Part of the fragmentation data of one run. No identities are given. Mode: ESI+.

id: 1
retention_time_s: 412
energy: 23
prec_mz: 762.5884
mz;Relative intensity
184.0732;53.8
185.0769;6.1
577.5186;100.0
578.5220;7.2
762.5838;9.8

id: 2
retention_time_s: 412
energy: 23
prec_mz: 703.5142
mz;Relative intensity
184.0731;100.0
562.4908;4.2

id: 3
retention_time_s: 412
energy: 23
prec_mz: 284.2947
mz;Relative intensity
284.2947;100.0

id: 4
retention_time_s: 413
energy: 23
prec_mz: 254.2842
mz;Relative intensity
69.0700;0.7
138.0503;0.5
254.2841;100.0

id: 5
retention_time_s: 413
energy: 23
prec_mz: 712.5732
mz;Relative intensity
184.0733;100.0
185.0769;12.7
712.5721;26.6

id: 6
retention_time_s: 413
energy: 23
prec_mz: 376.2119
mz;Relative intensity
82.8678;91.7
197.9060;91.0
222.0504;92.8
299.2745;84.1
352.9133;100.0

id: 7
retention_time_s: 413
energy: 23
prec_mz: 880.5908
mz;Relative intensity
128.8759;29.2
184.0743;35.3
620.5685;84.6
649.5875;30.6
719.9905;32.2
793.4767;100.0
865.2292;35.4

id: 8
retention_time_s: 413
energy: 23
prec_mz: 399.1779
mz;Relative intensity
57.0699;1.1
74.9884;0.8
81.0699;1.1
116.1070;1.4
122.1607;0.8
127.1117;1.3
134.1174;2.6
221.9323;0.9
367.0598;0.9
380.3532;1.0
381.3554;1.8
399.1776;100.0

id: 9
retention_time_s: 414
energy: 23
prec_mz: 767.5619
mz;Relative intensity
184.0732;100.0
583.5533;26.9
709.4705;5.4

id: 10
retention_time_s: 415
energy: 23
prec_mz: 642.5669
mz;Relative intensity
87.8892;61.3
102.1279;100.0
179.1562;61.6
196.0675;67.6
206.7704;68.6
353.3031;82.1

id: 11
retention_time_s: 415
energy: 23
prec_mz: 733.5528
mz;Relative intensity
146.9816;6.9
184.0732;100.0
185.0768;12.8
528.5034;4.9
550.4850;13.5
674.4781;22.8
733.5525;56.4

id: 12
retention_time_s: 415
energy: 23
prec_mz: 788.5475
mz;Relative intensity
184.0733;16.2
207.9981;17.7
603.5341;100.0
604.5374;5.2
647.5014;8.9
728.5216;4.6

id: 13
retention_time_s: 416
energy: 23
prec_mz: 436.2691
mz;Relative intensity
78.9475;81.8
116.8446;85.1
131.9210;100.0
197.8889;99.3
223.8018;92.9
274.3174;89.8

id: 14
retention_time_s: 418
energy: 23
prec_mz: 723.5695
mz;Relative intensity
184.0732;100.0
723.5692;23.1

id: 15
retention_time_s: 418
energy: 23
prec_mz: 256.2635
mz;Relative intensity
256.2633;100.0

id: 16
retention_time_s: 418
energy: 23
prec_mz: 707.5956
mz;Relative intensity
184.0732;100.0
185.0769;16.3

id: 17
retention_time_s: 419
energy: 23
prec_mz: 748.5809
mz;Relative intensity
184.0732;100.0
563.5034;5.7
748.5726;9.6

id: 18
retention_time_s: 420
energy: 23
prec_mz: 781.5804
mz;Relative intensity
184.0733;51.3
185.0769;5.3
596.5655;100.0
597.5687;4.7
640.5348;12.0

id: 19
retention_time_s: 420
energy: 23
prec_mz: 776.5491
mz;Relative intensity
184.0733;28.7
591.5344;100.0
592.5388;5.1
635.5029;61.4
636.5079;4.8

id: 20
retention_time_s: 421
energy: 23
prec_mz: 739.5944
mz;Relative intensity
86.0964;6.8
184.0733;100.0
185.0770;23.4
186.0776;11.2
556.5063;24.1
680.4988;92.8

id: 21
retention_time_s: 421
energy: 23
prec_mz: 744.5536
mz;Relative intensity
184.0732;100.0
744.5535;20.0

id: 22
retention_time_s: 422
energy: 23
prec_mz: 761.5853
mz;Relative intensity
184.0732;100.0
577.5186;8.3
761.5835;22.9

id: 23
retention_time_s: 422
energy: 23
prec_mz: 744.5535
mz;Relative intensity
184.0731;100.0

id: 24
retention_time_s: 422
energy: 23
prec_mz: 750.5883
mz;Relative intensity
184.0731;100.0
185.0768;12.4
750.5872;23.6

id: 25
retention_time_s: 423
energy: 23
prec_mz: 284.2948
mz;Relative intensity
284.2946;100.0

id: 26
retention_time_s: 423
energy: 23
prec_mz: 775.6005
mz;Relative intensity
184.0732;100.0
591.5346;18.5
634.4879;4.7
635.5026;7.7
775.5987;21.2

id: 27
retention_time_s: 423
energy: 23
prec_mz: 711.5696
mz;Relative intensity
184.0732;100.0
711.5684;22.7

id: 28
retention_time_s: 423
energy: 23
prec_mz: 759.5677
mz;Relative intensity
146.9817;6.8
184.0732;100.0
185.0768;11.7
299.0617;6.2
576.5003;15.2
700.4929;30.1
759.5684;64.3

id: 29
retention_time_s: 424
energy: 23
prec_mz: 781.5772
mz;Relative intensity
184.0732;100.0
185.0769;11.3
598.5720;12.4

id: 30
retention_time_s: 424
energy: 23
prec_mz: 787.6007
mz;Relative intensity
184.0732;100.0
603.5344;6.5
787.6016;22.5

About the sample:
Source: Homo sapiens
MS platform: Thermo Orbitrap Exploris 240
Preparation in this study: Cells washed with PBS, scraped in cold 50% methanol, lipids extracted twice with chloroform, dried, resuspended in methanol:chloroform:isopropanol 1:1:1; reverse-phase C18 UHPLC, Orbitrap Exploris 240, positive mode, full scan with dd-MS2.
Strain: HFF-hTERT fibroblasts
Treatment: mock infection
Time: 72 hours post infection
Material: cultured fibroblast cells
Sample: infection status: Uninfected
Data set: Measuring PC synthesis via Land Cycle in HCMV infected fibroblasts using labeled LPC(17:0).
